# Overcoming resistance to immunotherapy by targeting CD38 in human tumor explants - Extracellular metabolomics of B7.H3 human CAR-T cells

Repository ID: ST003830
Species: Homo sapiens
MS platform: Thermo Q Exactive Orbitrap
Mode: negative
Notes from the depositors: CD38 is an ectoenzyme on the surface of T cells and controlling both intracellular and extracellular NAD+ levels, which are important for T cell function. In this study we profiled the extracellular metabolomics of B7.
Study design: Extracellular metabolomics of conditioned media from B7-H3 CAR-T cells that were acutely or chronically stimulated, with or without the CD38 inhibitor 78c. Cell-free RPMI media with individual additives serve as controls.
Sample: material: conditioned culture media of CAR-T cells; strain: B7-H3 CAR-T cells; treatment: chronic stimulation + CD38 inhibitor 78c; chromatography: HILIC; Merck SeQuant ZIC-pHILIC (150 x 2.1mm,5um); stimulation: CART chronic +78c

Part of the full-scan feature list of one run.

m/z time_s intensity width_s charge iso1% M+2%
148.051 135 3.6e5 8 - - -
153.016 135 3.5e5 9 - - -
122.036 135 3.5e5 5 - - -
154.022 135 3.2e5 12 - - -
105.045 135 2.9e5 10 - - -
134.036 135 2.9e5 9 - - -
267.098 135 2.7e5 21 - - -
163.062 135 2.7e5 7 - - -
135.051 136 5.5e5 10 - - -
129.050 136 3.2e5 8 - - -
391.081 138 1.3e6 9 1 17 -
259.033 138 8.1e5 23 - - -
138.056 138 5.6e5 18 - - -
407.076 138 5.3e5 9 - - -
122.024 138 3.8e5 41 - - -
153.029 138 3.3e5 6 - - -
207.012 138 3.1e5 12 - - -
497.091 138 2.8e5 18 - - -
108.045 138 2.8e5 28 - - -
107.061 139 2.2e6 24 - - -
226.017 139 1.7e6 9 1 12 -
514.157 139 1.1e6 50 1 15 -
336.976 139 9.1e5 21 1 17 -
136.053 139 6.1e5 7 - - -
149.060 139 5.7e5 22 - - -
229.022 139 4.6e5 22 - - -
347.017 139 2.8e5 24 - - -
93.034 139 2.6e5 35 - - -
144.045 140 7.7e5 10 - - -
491.104 140 5.2e5 18 - - -
232.064 143 2.9e5 27 - - -
136.053 144 6.5e5 15 - - -
150.043 144 6.2e5 23 - - -
145.014 144 4.7e5 14 - - -
253.046 145 8.9e5 21 - - -
123.045 145 6.2e5 9 - - -
191.082 145 2.9e5 15 - - -
137.060 145 2.5e5 21 - - -
112.985 146 1.7e6 10 - - -
199.006 146 1.5e6 14 1 12 5
176.071 146 1.4e6 25 1 14 -
198.954 146 5.4e5 147 - - -
152.054 146 4.7e5 21 - - -
152.035 146 4.3e5 18 - - -
206.082 146 3.3e5 36 - - -
122.044 146 3.0e5 25 - - -
213.963 146 2.6e5 12 - - -
115.003 146 2.5e5 21 - - -
118.904 147 1.8e6 6 - - -
139.051 147 4.8e5 15 - - -
133.040 147 4.4e5 25 - - -
167.118 148 1.5e6 14 1 9 -
120.901 148 8.2e5 12 - - -
135.051 148 6.6e5 21 - - -
167.046 148 5.4e5 28 - - -
135.052 148 4.8e5 17 - - -
80.012 148 3.7e5 228 - - -
116.907 150 2.1e6 12 - - -
125.024 150 1.9e6 10 1 7 -
174.055 150 1.4e6 12 1 12 -
160.896 150 9.7e5 10 - - -
137.035 150 5.1e5 27 - - -
164.891 150 3.3e5 12 - - -
419.002 150 2.9e5 20 - - -
129.061 150 2.5e5 17 - - -
172.097 150 2.5e5 36 - - -
118.904 151 1.9e6 7 - - -
149.000 151 1.9e6 9 - - -
162.894 151 7.9e5 12 - - -
232.924 152 5.5e5 7 - - -
184.025 152 3.3e5 15 - - -
113.024 153 4.0e5 14 - - -
171.012 154 2.1e6 13 1 7 4
228.033 154 5.7e5 22 - - -
241.072 155 5.9e5 19 1 17 -
182.082 155 3.3e5 29 - - -
138.019 155 2.9e5 21 - - -
92.021 156 3.9e5 10 - - -
74.990 156 3.1e5 12 - - -
93.019 156 2.6e5 10 - - -
194.905 161 1.2e6 56 - - -
131.071 161 7.3e5 27 - - -
165.055 161 6.1e5 20 - - -
239.019 161 5.4e5 15 - - -
74.024 162 6.4e5 29 - - -
83.014 162 4.5e5 12 - - -
179.046 162 3.7e5 36 - - -
393.041 162 3.0e5 17 - - -
272.882 163 2.8e5 42 - - -
129.019 165 1.5e6 22 1 6 -
139.007 165 9.3e5 9 - - -
154.998 166 7.5e5 13 - - -
214.048 166 3.5e5 26 - - -
321.091 167 3.7e5 23 - - -
217.035 168 4.8e5 14 - - -
200.092 168 4.0e5 31 - - -
154.051 169 1.0e6 22 - - -
84.009 169 6.2e5 23 - - -
220.064 169 5.5e5 23 - - -
212.056 169 4.3e5 25 - - -
242.012 170 1.2e6 13 1 11 -
109.040 170 6.7e5 23 - - -
209.093 170 3.1e5 17 - - -
226.017 172 1.8e6 12 - - -
139.007 172 1.8e6 8 - - -
144.030 172 9.0e5 16 - - -
454.089 172 3.3e5 15 - - -
298.913 172 2.8e5 53 - - -
105.019 173 6.3e5 13 - - -
193.062 173 3.2e5 23 - - -
194.049 173 3.0e5 20 - - -
241.119 173 2.6e5 31 - - -
158.082 174 1.8e6 26 1 10 -
109.029 174 5.6e5 13 1 11 -
163.051 174 3.8e5 31 - - -
136.040 175 4.3e5 23 - - -
98.024 176 9.5e5 30 - - -
128.017 176 3.0e5 20 - - -
87.008 177 8.9e5 10 - - -
209.045 177 7.6e5 20 1 10 -
258.920 177 5.3e5 132 - - -
249.087 177 2.5e5 32 - - -
247.045 177 2.5e5 17 - - -
116.035 179 8.1e5 12 - - -
153.067 179 7.9e5 27 1 12 -
225.051 179 6.1e5 19 - - -
223.072 179 4.0e5 29 - - -
123.902 179 3.6e5 37 - - -
91.055 179 2.9e5 17 - - -
123.056 180 2.2e6 21 - - -
209.056 180 9.9e5 41 - - -
181.061 180 9.3e5 30 1 13 -
144.045 180 6.8e5 16 - - -
200.032 180 6.1e5 16 - - -
188.092 180 5.8e5 22 - - -
162.960 180 2.6e5 62 - - -
225.040 180 2.4e5 34 - - -
156.066 181 4.4e5 22 - - -
247.028 181 2.9e5 9 - - -
211.057 182 5.1e5 22 - - -
172.025 182 3.9e5 13 - - -
345.145 182 3.3e5 32 - - -
203.001 182 3.3e5 12 - - -
134.061 183 2.6e6 14 1 10 -
423.122 183 1.8e6 32 1 21 -
232.924 183 5.3e5 8 - - -
258.007 183 3.8e5 12 - - -
188.035 184 9.2e5 16 - - -
357.060 184 4.3e5 15 1 25 -
190.054 184 3.1e5 20 - - -
186.040 185 3.6e5 15 - - -
293.106 185 3.5e5 16 1 24 -
205.035 185 3.4e5 24 - - -
245.092 185 3.3e5 20 - - -
192.048 187 1.5e6 5 - - -
333.091 187 1.3e6 5 - - -
777.181 187 6.6e5 12 1 42 24
195.040 187 5.7e5 16 - - -
289.101 187 4.3e5 7 - - -
527.013 187 3.0e5 20 - - -
165.078 188 5.2e5 14 - - -
178.027 188 2.6e5 16 - - -
320.125 188 2.5e5 27 - - -
117.055 189 1.6e6 7 - - -
189.040 189 2.4e5 15 - - -
353.025 190 1.5e6 15 1 22 -
328.151 190 1.2e6 31 - - -
111.008 190 1.0e6 3 - - -
161.045 190 4.8e5 20 - - -
256.045 190 3.0e5 24 - - -
95.061 190 2.8e5 10 - - -
353.225 190 2.5e5 16 - - -
154.014 191 1.7e6 13 1 8 -
198.040 191 7.1e5 18 - - -
110.024 191 5.3e5 16 - - -
415.023 191 5.1e5 17 1 31 -
177.018 191 3.3e5 16 2 25 -
729.088 192 2.2e6 13 1 45 15
682.209 192 7.3e5 14 1 47 -
88.264 192 5.3e5 16 - - -
365.080 192 3.7e5 15 - - -
526.185 192 3.4e5 36 - - -
648.999 192 3.3e5 15 1 39 -
165.019 192 3.1e5 197 - - -
176.038 194 1.3e6 21 1 10 -
125.035 194 9.7e5 13 - - -
391.004 194 5.9e5 17 1 25 -
79.957 194 3.0e5 16 - - -
117.055 195 2.5e6 6 1 8 -
353.077 195 6.5e5 14 - - -
353.012 195 3.2e5 12 - - -
705.160 196 1.3e6 15 1 42 14
199.024 196 4.2e5 34 - - -
83.014 197 1.3e6 10 - - -
226.017 197 3.2e5 14 - - -
189.067 198 1.0e6 27 2 22 -
232.924 199 7.0e5 7 - - -
132.056 199 4.9e5 6 - - -
369.043 199 3.3e5 27 - - -
223.024 200 5.4e5 22 1 19 -
